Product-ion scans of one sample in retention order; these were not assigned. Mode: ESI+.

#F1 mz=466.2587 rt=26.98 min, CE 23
strong (>30%): 92.0268 104.0495 139.8691 176.8517 210.2672 214.8381 228.9675

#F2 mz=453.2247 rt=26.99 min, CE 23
strong (>30%): 453.2239
medium (5-30%): 134.8622 195.7759 240.9112

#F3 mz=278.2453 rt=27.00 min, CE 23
strong (>30%): 278.2454
weak (<5%): 51.6732 57.2984 80.9029 84.7311 91.7124 97.4965 144.5514

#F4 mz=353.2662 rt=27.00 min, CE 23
strong (>30%): 353.2660
weak (<5%): 76.0397 92.9172 207.0441 228.9699 276.6938

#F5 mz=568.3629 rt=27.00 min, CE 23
strong (>30%): 66.0612 113.8559 162.0694 264.8242 329.0895 359.6905 469.7067 483.2700 563.1110

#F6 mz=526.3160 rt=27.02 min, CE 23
strong (>30%): 91.6868 108.7054 148.3897 153.9941 159.5872 194.6117 377.9736 392.7035

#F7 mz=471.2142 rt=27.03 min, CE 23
strong (>30%): 471.2146
medium (5-30%): 237.1343 405.3214
weak (<5%): 70.9581 85.9255 381.1221 444.9633

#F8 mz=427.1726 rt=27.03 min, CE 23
strong (>30%): 427.1722
medium (5-30%): 65.0203 202.0895 371.2220
weak (<5%): 65.0885 78.9977 98.0298 126.8878 210.7788

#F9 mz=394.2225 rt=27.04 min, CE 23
strong (>30%): 70.0480 93.9545 123.0457 161.1670

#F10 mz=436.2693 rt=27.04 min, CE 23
strong (>30%): 83.0590 88.9783 107.0217 228.9648 394.0010

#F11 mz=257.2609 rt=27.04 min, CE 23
strong (>30%): 257.2667
weak (<5%): 256.2634

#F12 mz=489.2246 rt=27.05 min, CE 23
strong (>30%): 489.2248
weak (<5%): 63.0905 75.0632 110.9193 157.0298 226.2519 339.8652 386.9472 418.9961

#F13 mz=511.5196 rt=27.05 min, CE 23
strong (>30%): 59.0707 89.0600 133.0858 145.9536 202.0895 208.8867 228.9721 261.2362 264.9815 319.3848 457.1461

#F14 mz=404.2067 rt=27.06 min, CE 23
strong (>30%): 53.0363 137.8681 202.0893 213.1125 258.9019 401.8937

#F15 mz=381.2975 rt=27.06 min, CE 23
strong (>30%): 381.2983
weak (<5%): 52.9588 84.9759 215.9521 346.9413

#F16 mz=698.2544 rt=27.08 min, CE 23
strong (>30%): 111.9253 122.9651 178.8335 207.1021 418.9718 428.8631 637.5094 639.8281

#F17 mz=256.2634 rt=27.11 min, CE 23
strong (>30%): 256.2632

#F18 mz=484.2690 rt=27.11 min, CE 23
strong (>30%): 484.2755
medium (5-30%): 75.1066 133.0861 157.8858 171.0379 228.9623 273.2412 375.7933 428.2886 467.3581

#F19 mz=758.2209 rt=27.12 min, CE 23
strong (>30%): 281.0510 299.0617 355.0694 359.0281 415.0363 429.0883 503.1077
medium (5-30%): 149.0453 167.0558 184.0736 221.0847 225.0435 239.0954 341.0191

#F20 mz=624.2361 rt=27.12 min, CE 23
strong (>30%): 128.0124 133.8314 173.1775 228.9606 228.9733 276.7043 418.1035 607.3171

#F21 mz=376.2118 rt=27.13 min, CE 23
strong (>30%): 88.9783 139.9587 199.8186 286.1360 369.9453 376.2126

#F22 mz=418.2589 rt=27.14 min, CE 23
strong (>30%): 81.0927 132.9685 157.1562 228.9596 228.9742 242.7657 253.8087

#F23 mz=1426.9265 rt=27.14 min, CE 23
strong (>30%): 228.9666 624.3906 1017.6119 1313.0931

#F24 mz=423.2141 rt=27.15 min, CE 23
strong (>30%): 423.2139
weak (<5%): 71.0722 117.9648 161.0266 303.1542 310.9184 358.3587

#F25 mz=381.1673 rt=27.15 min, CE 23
strong (>30%): 381.1671
weak (<5%): 54.9913 106.9181 349.3427

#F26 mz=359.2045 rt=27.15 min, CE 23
strong (>30%): 62.8927 202.0893 228.9650

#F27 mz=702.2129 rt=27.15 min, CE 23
strong (>30%): 96.9715 159.8721 188.0880 202.0894 491.8427 686.3141 698.8144

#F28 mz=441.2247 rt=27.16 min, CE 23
strong (>30%): 441.2245
weak (<5%): 198.9976 228.9692 287.3094

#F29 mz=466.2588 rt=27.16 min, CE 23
strong (>30%): 69.9950 77.8715 109.9353

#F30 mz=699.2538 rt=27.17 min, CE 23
strong (>30%): 74.0228 105.9531 107.8611 347.0768 541.1559 581.8903

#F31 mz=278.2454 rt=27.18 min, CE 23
strong (>30%): 278.2450
medium (5-30%): 61.0885 215.0803 228.9708

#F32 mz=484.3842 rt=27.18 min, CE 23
strong (>30%): 89.0599 133.0858 371.2218 428.2878 467.2203
medium (5-30%): 54.9842 81.0170 344.8977 430.8865

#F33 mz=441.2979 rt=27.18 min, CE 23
strong (>30%): 441.2960
medium (5-30%): 69.0763 97.0175 111.9487 158.0865 195.1609 333.1955 355.1610 366.7242 409.3820

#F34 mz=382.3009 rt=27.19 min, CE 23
strong (>30%): 382.3011
weak (<5%): 55.0450 68.9854 71.9485 84.8667 159.8924

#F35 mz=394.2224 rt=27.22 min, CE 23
strong (>30%): 99.9844 108.0501 203.7585 221.9934 228.9662 246.7847 273.7414

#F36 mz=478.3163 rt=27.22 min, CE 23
strong (>30%): 96.0908 111.1339 228.9693 255.8845 300.0906 358.3810

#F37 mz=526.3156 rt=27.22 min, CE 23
strong (>30%): 73.1045 87.9291 177.1128 221.8622 235.9270 327.2014 419.3072 456.2284

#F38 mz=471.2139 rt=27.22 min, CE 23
strong (>30%): 471.2139
medium (5-30%): 202.0894 237.1341
weak (<5%): 77.9632 83.8968 95.9857 130.9893 170.1625 174.8602 200.7803 298.8638 405.3203 454.7986 460.2097

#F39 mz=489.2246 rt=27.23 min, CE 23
strong (>30%): 489.2255
weak (<5%): 56.9356 67.9672 80.9479 167.1837 202.0893 227.1364 310.7764 321.3476 377.1875 433.2509

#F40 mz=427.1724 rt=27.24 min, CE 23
strong (>30%): 427.1721
medium (5-30%): 371.2216
weak (<5%): 75.0949 82.9354 134.8998 190.2152 218.8227 260.0434

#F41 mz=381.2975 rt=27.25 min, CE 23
strong (>30%): 381.2974
weak (<5%): 76.0544 88.9781 108.0554 203.8320 237.9014 299.0724 347.3636

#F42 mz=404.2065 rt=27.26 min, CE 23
strong (>30%): 99.8674 101.0171 133.9243 133.9306 330.3475 331.3476

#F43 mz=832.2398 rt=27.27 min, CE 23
strong (>30%): 355.0697
medium (5-30%): 221.0853 225.0424 228.9669 239.0950 281.0511 299.0621 343.7930 415.0374 429.0883 444.3847 503.1056 663.6470 690.6890

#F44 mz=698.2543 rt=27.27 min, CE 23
strong (>30%): 73.9899 83.8649 88.9782 109.9969 202.0895 211.1706 228.9664 239.0942 282.1294 295.1028 425.9297 539.7942 585.9479 630.3320

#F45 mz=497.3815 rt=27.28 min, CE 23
strong (>30%): 497.3806
medium (5-30%): 62.9429 228.9642 332.1090

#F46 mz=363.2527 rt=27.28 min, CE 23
strong (>30%): 75.0281 85.0902 85.1192 149.1514 179.1310 190.9887 226.0660

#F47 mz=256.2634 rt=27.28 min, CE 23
strong (>30%): 256.2631

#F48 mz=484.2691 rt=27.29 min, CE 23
strong (>30%): 484.2748
medium (5-30%): 53.0222 133.0858 160.1699 345.1702 379.2047 467.3584

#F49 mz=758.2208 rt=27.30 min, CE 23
strong (>30%): 299.0616 355.0699 359.0285 415.0362 429.0887 503.1061
medium (5-30%): 167.0555 184.0736 221.0846 225.0430 239.0947 281.0509 295.1035 341.0188

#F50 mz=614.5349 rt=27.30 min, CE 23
strong (>30%): 228.9717 257.8444 283.2003 409.0185 455.9430 517.4438

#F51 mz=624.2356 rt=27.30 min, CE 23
strong (>30%): 112.0408 156.0619 228.9728 351.3138 373.9886 382.2182

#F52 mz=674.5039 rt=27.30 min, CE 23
strong (>30%): 89.0597 112.8518 117.8367 133.0859 133.1154 202.0896 228.9712 407.3961 524.6988 655.6215

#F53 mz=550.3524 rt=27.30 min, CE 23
strong (>30%): 103.9022 265.0839 314.1531 442.8347

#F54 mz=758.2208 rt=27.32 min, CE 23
strong (>30%): 184.0734 202.0781
medium (5-30%): 221.0844 299.0621 300.0610 301.0591 358.0707 359.0291 417.0346 418.0330 430.0904 432.0852 505.1075 506.1067

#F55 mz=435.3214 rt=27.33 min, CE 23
strong (>30%): 51.9817 142.9479 223.1572 344.7785 400.4144 415.4851

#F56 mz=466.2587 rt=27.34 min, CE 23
strong (>30%): 202.0781
medium (5-30%): 97.0096 122.0394 132.0416 203.0840 228.9728 381.2938

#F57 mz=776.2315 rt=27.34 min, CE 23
strong (>30%): 202.0777 591.5342
medium (5-30%): 240.1108 265.8420 271.1576 299.8883 355.0705 371.1023 381.9276 551.4998 642.9047

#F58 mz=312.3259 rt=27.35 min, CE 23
strong (>30%): 312.3262
medium (5-30%): 202.0777
weak (<5%): 54.0215 79.9009 105.8892 140.0947 140.8571 147.1027 155.0998 187.0596

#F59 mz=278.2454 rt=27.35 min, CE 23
strong (>30%): 149.0238 278.2457
medium (5-30%): 81.9162 91.9258 192.2120 212.0908 226.0534

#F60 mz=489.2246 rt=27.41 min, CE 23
strong (>30%): 489.2253
medium (5-30%): 377.1888 433.2496
weak (<5%): 61.0713 144.8860

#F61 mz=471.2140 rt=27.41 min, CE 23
strong (>30%): 471.2137
medium (5-30%): 228.9606 237.1338
weak (<5%): 58.0696 85.9097 122.9057 134.1731 405.3195

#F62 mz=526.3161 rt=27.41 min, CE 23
strong (>30%): 55.8508 69.0800 69.1627 74.8005 441.2252 478.5566

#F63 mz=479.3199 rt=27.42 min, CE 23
strong (>30%): 63.9073 64.8841 177.8254 202.0895

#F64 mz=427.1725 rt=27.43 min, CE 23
strong (>30%): 427.1723
medium (5-30%): 228.9652
weak (<5%): 138.0984 182.0730 222.2233 311.9743 344.1873 357.2485

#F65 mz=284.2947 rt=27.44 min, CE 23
strong (>30%): 284.2945

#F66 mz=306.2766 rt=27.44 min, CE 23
strong (>30%): 306.2760
medium (5-30%): 59.9111 76.0545 228.9676

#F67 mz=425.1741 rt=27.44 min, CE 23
strong (>30%): 425.1745
medium (5-30%): 81.0590 81.0698 155.1432 162.8338 172.1535 214.1545 259.3040 272.0790 308.7339

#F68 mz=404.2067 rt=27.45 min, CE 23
strong (>30%): 202.0895 228.9682 330.8401 349.0868

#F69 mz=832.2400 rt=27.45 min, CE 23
strong (>30%): 355.0696
medium (5-30%): 136.8922 202.0894 221.0847 228.9671 239.0955 281.0516 299.0618 359.0315 366.1479 415.0390 429.0890 503.1088 797.2603

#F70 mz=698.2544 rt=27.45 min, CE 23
strong (>30%): 88.9778 120.9558 135.9228 160.0360 206.8705 228.0580 241.8359 295.1027 369.1233 373.2090 544.8351

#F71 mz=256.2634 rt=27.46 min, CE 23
strong (>30%): 256.2631

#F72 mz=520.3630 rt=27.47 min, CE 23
strong (>30%): 89.0867 167.8883 202.0895 364.0869 443.4050

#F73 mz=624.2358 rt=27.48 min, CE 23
strong (>30%): 77.0923 118.1500 120.9719 276.8643 292.3275 329.1069 341.4165 408.2812 419.7186 463.8881

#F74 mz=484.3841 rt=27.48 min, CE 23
strong (>30%): 66.0835 89.0600 272.9408 374.0375 423.9373

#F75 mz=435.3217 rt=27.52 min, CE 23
strong (>30%): 55.0193 68.0483 154.2014 160.8267 228.9673

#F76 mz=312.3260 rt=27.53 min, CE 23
strong (>30%): 312.3259
weak (<5%): 66.0642 88.0504 228.9651

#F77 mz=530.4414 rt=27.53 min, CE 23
strong (>30%): 134.0016 264.2969 266.1747 327.6556

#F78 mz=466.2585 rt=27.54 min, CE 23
strong (>30%): 162.8616 202.0895 228.9623

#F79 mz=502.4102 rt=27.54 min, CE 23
strong (>30%): 73.8905 141.0725 167.0553 281.0528 299.0626 415.0376
medium (5-30%): 210.0877

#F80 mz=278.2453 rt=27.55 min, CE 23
strong (>30%): 202.0661 278.2457
medium (5-30%): 83.0379 176.8684 211.8083

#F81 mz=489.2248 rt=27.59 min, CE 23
strong (>30%): 377.1878 433.2502 489.2257
medium (5-30%): 202.0779
weak (<5%): 321.1248

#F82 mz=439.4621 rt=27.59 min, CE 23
strong (>30%): 202.0776
medium (5-30%): 51.2284 52.6237 56.8302 65.2284 70.6355 88.7133 114.5931 116.4219 135.3020 140.3586 147.7406 188.1280

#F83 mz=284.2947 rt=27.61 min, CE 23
strong (>30%): 284.2946
weak (<5%): 202.0776

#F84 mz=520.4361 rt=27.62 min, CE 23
strong (>30%): 202.0779
medium (5-30%): 71.9723 76.9683 160.9358 256.7892 262.2451

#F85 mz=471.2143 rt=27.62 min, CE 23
strong (>30%): 471.2142
medium (5-30%): 81.9701 202.0777 237.1349 405.3238
weak (<5%): 118.8395 203.0824 228.9679 320.2367 388.6715

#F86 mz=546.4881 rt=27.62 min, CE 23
strong (>30%): 546.4871
medium (5-30%): 89.8994 139.8936 184.0393 238.8988 521.1292
weak (<5%): 63.9692

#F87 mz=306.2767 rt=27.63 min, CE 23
strong (>30%): 306.2761
medium (5-30%): 54.9786 57.0760 103.8761 141.1388

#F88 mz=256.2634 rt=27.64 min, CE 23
strong (>30%): 256.2631

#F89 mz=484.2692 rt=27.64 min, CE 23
strong (>30%): 484.2750
medium (5-30%): 324.9531 419.6758

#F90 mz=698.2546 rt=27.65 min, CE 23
strong (>30%): 75.0909 182.0565 202.0894 230.0451 295.1035

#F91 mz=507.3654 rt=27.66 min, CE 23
strong (>30%): 507.3652
weak (<5%): 139.9031 228.9701 235.0873 283.2679 449.0925

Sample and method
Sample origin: Homo sapiens
MS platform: Thermo Orbitrap Exploris 240
Preparation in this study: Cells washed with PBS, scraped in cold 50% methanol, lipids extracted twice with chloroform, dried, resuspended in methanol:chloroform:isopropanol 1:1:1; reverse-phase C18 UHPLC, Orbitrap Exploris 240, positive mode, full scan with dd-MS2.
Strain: HFF-hTERT fibroblasts
Time: 72 hours post infection
Material: cultured fibroblast cells
Treatment: mock infection
This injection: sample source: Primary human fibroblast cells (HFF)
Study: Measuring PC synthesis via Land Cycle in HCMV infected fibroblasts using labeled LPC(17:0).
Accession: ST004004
